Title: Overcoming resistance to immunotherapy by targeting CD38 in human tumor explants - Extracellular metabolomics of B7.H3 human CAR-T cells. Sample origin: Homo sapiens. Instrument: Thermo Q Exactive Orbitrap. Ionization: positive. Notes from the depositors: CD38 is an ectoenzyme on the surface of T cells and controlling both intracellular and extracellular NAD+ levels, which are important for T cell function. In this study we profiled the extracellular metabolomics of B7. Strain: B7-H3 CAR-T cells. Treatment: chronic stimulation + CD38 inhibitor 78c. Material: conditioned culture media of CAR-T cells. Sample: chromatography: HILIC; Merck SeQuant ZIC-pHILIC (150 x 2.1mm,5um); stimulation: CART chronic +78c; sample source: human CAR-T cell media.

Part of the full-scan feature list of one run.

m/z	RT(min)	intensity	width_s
128.954	3.52	9.6e5	49
186.090	3.52	8.1e5	14
120.068	3.52	5.6e5	13
205.064	3.52	5.1e5	24
200.038	3.52	3.4e5	17
234.085	3.52	3.3e5	27
171.094	3.54	1.3e6	16
144.066	3.54	1.2e6	15
168.085	3.54	9.4e5	17
258.097	3.54	7.8e5	35
112.051	3.54	7.3e5	19
274.092	3.54	7.2e5	19
150.103	3.54	6.9e5	27
142.086	3.54	6.8e5	20
218.066	3.54	6.3e5	16
160.133	3.54	5.4e5	19
251.055	3.54	4.3e5	19
204.066	3.54	3.9e5	15
170.097	3.56	3.5e5	13
110.080	3.58	3.4e6	19
127.103	3.58	7.3e5	7
120.044	3.58	5.0e5	22
96.068	3.58	4.0e5	13
144.139	3.58	3.7e5	80
137.046	3.60	2.2e6	15
377.146	3.60	2.0e6	24
127.093	3.60	1.7e6	17
129.093	3.60	1.1e6	15
127.050	3.60	8.0e5	13
150.066	3.60	7.2e5	13
224.053	3.60	6.0e5	13
114.068	3.60	5.3e5	10
268.082	3.60	4.7e5	23
151.062	3.61	2.2e6	6
127.124	3.61	1.2e6	13
188.092	3.61	8.8e5	24
376.143	3.61	4.6e5	24
256.082	3.61	3.4e5	22
182.045	3.63	1.1e6	12
169.050	3.63	8.5e5	13
127.070	3.63	5.3e5	19
243.117	3.63	4.1e5	31
127.101	3.63	3.5e5	17
187.060	3.65	1.9e6	19
127.048	3.65	1.3e6	15
170.093	3.65	5.5e5	13
138.019	3.65	4.7e5	15
127.104	3.65	4.1e5	14
170.073	3.67	2.7e6	9
229.119	3.67	2.4e6	23
245.066	3.67	1.2e6	15
285.108	3.67	1.0e6	26
170.021	3.67	8.1e5	7
362.152	3.67	7.6e5	12
127.098	3.67	5.3e5	14
121.040	3.67	5.1e5	19
193.097	3.67	5.0e5	21
305.086	3.67	4.6e5	19
206.093	3.67	4.2e5	39
110.073	3.67	4.1e5	15
128.084	3.69	3.6e6	5
151.062	3.69	3.3e6	16
170.075	3.69	3.1e6	15
118.123	3.69	1.9e6	15
146.027	3.69	1.1e6	23
170.140	3.69	1.0e6	7
170.070	3.69	9.1e5	9
116.046	3.69	8.1e5	16
139.050	3.69	7.8e5	50
118.065	3.69	7.4e5	23
144.928	3.69	4.7e5	12
96.064	3.69	4.2e5	16
385.133	3.69	3.4e5	13
248.139	3.69	3.3e5	12
170.089	3.71	3.2e6	15
145.072	3.71	2.1e6	17
195.082	3.71	9.1e5	16
102.066	3.71	4.9e5	15
119.090	3.71	3.3e5	65
111.055	3.73	3.4e6	9
274.055	3.73	2.9e6	16
86.060	3.73	1.1e6	31
283.104	3.73	1.0e6	22
273.059	3.73	9.6e5	13
73.040	3.73	4.7e5	15
181.097	3.73	3.5e5	13
346.145	3.75	1.6e6	13
312.130	3.75	8.2e5	23
127.096	3.75	5.0e5	19
106.065	3.75	4.7e5	19
215.055	3.75	4.1e5	13
131.034	3.77	1.9e6	10
235.069	3.77	7.1e5	17
213.107	3.77	6.2e5	19
177.066	3.77	4.7e5	24
322.104	3.77	3.9e5	29
308.094	3.79	3.3e6	9
170.088	3.79	2.5e6	13
153.066	3.79	1.7e6	42
99.055	3.79	1.2e6	13
135.064	3.79	1.2e6	15
162.055	3.79	1.1e6	13
170.023	3.79	1.0e6	7
307.097	3.79	8.0e5	10
198.088	3.79	6.7e5	21
247.144	3.79	3.9e5	28
115.039	3.79	3.6e5	9
113.023	3.79	3.4e5	15
195.077	3.81	2.6e6	36
231.098	3.81	2.5e6	31
434.137	3.81	5.4e5	16
146.154	3.81	3.4e5	102
249.124	3.83	2.4e6	19
286.092	3.83	1.3e6	15
209.102	3.83	1.1e6	32
75.055	3.83	5.6e5	12
122.060	3.83	4.0e5	24
170.092	3.85	2.5e6	22
116.071	3.85	1.1e6	32
124.039	3.85	9.1e5	23
230.139	3.87	4.4e5	29
170.023	3.87	3.9e5	8
285.087	3.87	3.8e5	31
197.056	3.89	8.5e5	16
266.066	3.89	4.3e5	31
127.050	3.90	2.7e6	16
384.129	3.90	1.3e6	37
150.113	3.90	1.0e6	19
112.112	3.90	6.0e5	58
237.048	3.90	5.0e5	14
220.082	3.90	4.5e5	14
186.076	3.92	3.1e6	16
244.129	3.92	2.0e6	20
216.087	3.92	1.5e6	17
155.045	3.92	1.0e6	29
196.064	3.92	9.1e5	16
310.114	3.92	8.7e5	16
197.065	3.92	6.2e5	16
381.155	3.94	1.1e6	38
343.064	3.94	1.1e6	27
335.085	3.94	1.0e6	31
172.051	3.94	9.9e5	18
357.088	3.94	8.3e5	25
335.133	3.94	4.3e5	30
272.077	3.94	4.3e5	13
344.117	3.94	3.8e5	23
98.071	3.96	2.3e6	5
137.082	3.96	2.3e6	5
140.082	3.96	2.2e6	7
151.098	3.96	1.6e6	6
97.076	3.96	1.6e6	5
101.071	3.96	1.3e6	17
154.098	3.96	1.3e6	6
163.098	3.96	1.2e6	6
193.109	3.96	9.0e5	9
149.082	3.96	9.0e5	7
123.067	3.96	8.3e5	6
181.109	3.96	7.9e5	8
144.113	3.96	7.9e5	6
301.041	3.96	7.7e5	27
144.102	3.96	7.7e5	77
175.098	3.96	7.5e5	9
167.093	3.96	7.4e5	7
139.098	3.96	7.3e5	6
335.123	3.96	7.1e5	32
145.097	3.96	7.0e5	5
232.118	3.96	7.0e5	13
168.113	3.96	6.9e5	6
155.093	3.96	6.6e5	5
165.077	3.96	6.5e5	6
191.093	3.96	6.1e5	10
205.109	3.96	6.0e5	14
165.114	3.96	6.0e5	7
176.093	3.96	5.9e5	8
197.104	3.96	5.9e5	6
164.093	3.96	5.8e5	10
141.102	3.96	5.8e5	17
206.104	3.96	5.5e5	5
161.082	3.96	5.4e5	5
177.114	3.96	4.9e5	7
117.066	3.96	4.7e5	7
214.108	3.96	4.7e5	23
152.093	3.96	4.7e5	27
178.109	3.96	4.4e5	7
180.113	3.96	4.4e5	43
130.098	3.96	4.4e5	18
246.134	3.96	4.2e5	16
240.087	3.96	4.1e5	61
189.114	3.96	4.1e5	6
131.082	3.96	3.8e5	8
222.080	3.96	3.7e5	23
134.071	3.96	3.5e5	35
231.084	3.96	3.4e5	17
216.124	3.96	3.4e5	6
244.119	3.96	3.3e5	6
122.071	3.98	1.5e6	8
110.071	3.98	1.1e6	10
125.082	3.98	1.1e6	9
175.083	3.98	1.0e6	13
111.092	3.98	9.5e5	5
186.113	3.98	7.9e5	16
126.103	3.98	6.5e5	6
291.116	3.98	4.8e5	39
138.103	3.98	4.6e5	12
132.066	3.98	4.4e5	88
365.096	3.98	4.4e5	20
190.071	3.98	3.7e5	48
125.090	3.98	3.7e5	24
203.103	3.98	3.5e5	51
196.061	4.00	1.8e6	23
297.054	4.00	1.0e6	22
158.081	4.00	1.0e6	38
296.124	4.00	1.0e6	31
214.155	4.00	8.7e5	22
335.089	4.00	7.6e5	22
185.038	4.00	3.8e5	16
343.114	4.02	2.5e6	23
190.108	4.02	2.2e6	52
257.059	4.02	8.2e5	27
217.082	4.02	7.1e5	23
241.082	4.02	3.6e5	40
250.038	4.02	3.5e5	14
338.342	4.02	3.5e5	43
213.087	4.04	3.5e6	44
197.129	4.04	1.7e6	21
243.061	4.04	8.8e5	14
210.088	4.04	5.1e5	31
257.091	4.04	3.5e5	15
173.058	4.06	7.7e5	17
251.114	4.06	3.6e5	16
230.066	4.08	1.5e6	16
128.071	4.08	1.5e6	44
402.127	4.08	8.3e5	35
187.144	4.08	3.4e5	47
229.082	4.10	1.9e6	21
490.176	4.10	9.2e5	33
259.082	4.10	8.1e5	28
172.071	4.10	5.9e5	16
198.057	4.10	4.8e5	15
287.124	4.10	3.9e5	35
172.053	4.12	1.5e6	17
213.099	4.12	1.2e6	39
214.091	4.12	9.8e5	44
100.076	4.12	8.0e5	41
155.107	4.12	5.3e5	46
319.114	4.12	4.4e5	16
86.097	4.12	4.3e5	42
212.056	4.12	4.3e5	21
171.999	4.12	3.5e5	13
252.108	4.14	3.0e6	17
179.093	4.14	1.4e6	15
226.119	4.14	1.3e6	29
182.091	4.14	1.3e6	29
254.064	4.14	9.9e5	13
194.081	4.14	9.6e5	25
257.128	4.14	8.5e5	27
410.138	4.14	6.4e5	47
160.097	4.14	5.0e5	42
257.062	4.14	4.4e5	27
264.144	4.14	3.7e5	35
260.077	4.14	3.4e5	35
120.066	4.15	1.9e6	17
206.083	4.15	6.8e5	27
194.085	4.15	6.2e5	43
140.071	4.15	5.9e5	33
340.114	4.15	3.7e5	35
327.119	4.15	3.3e5	20
336.056	4.15	3.3e5	10
258.109	4.17	2.6e6	16
114.092	4.17	2.4e6	25
162.076	4.17	2.0e6	32
140.107	4.17	8.9e5	17
182.081	4.17	4.1e5	36
444.143	4.17	3.8e5	23
151.087	4.19	6.2e5	35
180.094	4.21	6.0e5	25
147.088	4.21	5.8e5	15
240.143	4.21	3.4e5	32
224.013	4.23	9.6e5	23
481.212	4.25	2.5e6	32
180.095	4.25	9.2e5	30
217.104	4.25	7.2e5	16
445.126	4.25	6.8e5	13
271.113	4.25	4.6e5	15
224.093	4.25	4.4e5	9
484.212	4.25	4.3e5	21
301.075	4.25	4.1e5	14
275.087	4.25	3.5e5	17
610.218	4.25	3.4e5	10
180.066	4.27	2.2e6	23
120.066	4.27	1.8e6	7
284.061	4.27	1.4e6	27
368.136	4.27	1.2e6	12
532.198	4.27	1.0e6	21
490.121	4.27	6.1e5	7
307.026	4.27	5.4e5	10
180.097	4.27	3.7e5	25
206.048	4.27	3.4e5	17
302.071	4.29	1.6e6	13
227.103	4.29	1.5e6	40
228.087	4.29	1.3e6	32
440.149	4.29	1.1e6	38
188.092	4.29	9.6e5	36
158.118	4.29	9.0e5	22
386.147	4.29	8.7e5	10
146.045	4.29	5.6e5	13
331.131	4.29	4.7e5	8
164.055	4.29	4.5e5	8
258.074	4.29	4.1e5	37
465.133	4.29	4.0e5	24
283.064	4.29	3.9e5	28
174.113	4.29	3.7e5	24
250.092	4.31	1.8e6	22
120.066	4.31	1.8e6	14
305.125	4.31	1.3e6	30
222.088	4.31	1.0e6	28
408.167	4.31	6.4e5	10
367.139	4.31	4.4e5	15
178.098	4.31	3.9e5	33
174.076	4.33	3.2e6	20
134.118	4.33	1.1e6	18
144.079	4.33	5.2e5	15
107.061	4.35	7.9e5	18
407.184	4.35	4.5e5	16
347.104	4.35	4.0e5	23
189.070	4.35	3.9e5	26
134.027	4.37	2.3e6	21
377.094	4.37	9.0e5	25
312.105	4.37	5.9e5	16
136.062	4.37	5.5e5	14
353.292	4.37	4.3e5	20
203.082	4.37	3.5e5	31
352.936	4.37	3.4e5	13
180.080	4.37	3.3e5	8
242.100	4.39	3.3e6	15
202.108	4.39	2.5e6	21
727.209	4.39	2.4e6	17
187.072	4.39	7.4e5	13
159.092	4.39	5.8e5	29
393.070	4.39	4.9e5	22
139.039	4.39	4.9e5	18
124.063	4.39	4.6e5	16
271.093	4.39	4.5e5	22
157.050	4.40	1.3e6	17
353.135	4.40	1.2e6	15
297.108	4.40	9.4e5	40
162.039	4.40	4.3e5	22
661.236	4.40	4.2e5	15
324.092	4.42	1.2e6	15
184.097	4.42	1.1e6	17
152.057	4.42	1.1e6	14
298.104	4.42	7.7e5	29
254.114	4.42	6.5e5	21
252.090	4.42	5.4e5	11
244.118	4.42	4.2e5	15
157.061	4.42	4.2e5	13
275.139	4.42	4.1e5	23
352.940	4.42	4.0e5	39
345.068	4.42	4.0e5	7
175.080	4.42	3.4e5	18
597.206	4.44	2.3e6	9
353.099	4.44	1.5e6	21
146.118	4.44	1.2e6	29
728.212	4.44	9.6e5	14
230.114	4.44	8.8e5	21
353.146	4.44	8.2e5	21
246.114	4.44	6.9e5	18
156.085	4.44	3.6e5	13
309.108	4.44	3.3e5	18
126.055	4.46	3.1e6	40
550.198	4.46	1.4e6	9
467.197	4.46	9.9e5	20
166.050	4.46	6.5e5	7
267.078	4.46	5.8e5	15
125.090	4.46	3.8e5	11
148.040	4.46	3.4e5	5
204.087	4.48	2.5e6	25
370.154	4.48	1.1e6	31
261.108	4.48	8.9e5	29
148.087	4.48	5.8e5	15
267.109	4.48	4.2e5	14
353.296	4.48	3.8e5	16
139.069	4.48	3.6e5	6
214.071	4.50	2.0e6	23
403.183	4.50	1.7e6	8
210.134	4.50	1.5e6	16
397.081	4.50	1.2e6	33
333.177	4.50	9.5e5	20
422.186	4.52	3.3e6	22
136.048	4.52	2.7e6	6
261.071	4.52	7.4e5	9
114.050	4.52	4.7e5	15
183.094	4.54	8.0e5	10
164.118	4.54	6.2e5	14
114.099	4.56	2.3e6	6
114.073	4.56	1.8e6	16
139.087	4.56	1.4e6	13
441.198	4.56	6.1e5	17
312.150	4.56	5.5e5	15
182.129	4.56	3.7e5	15
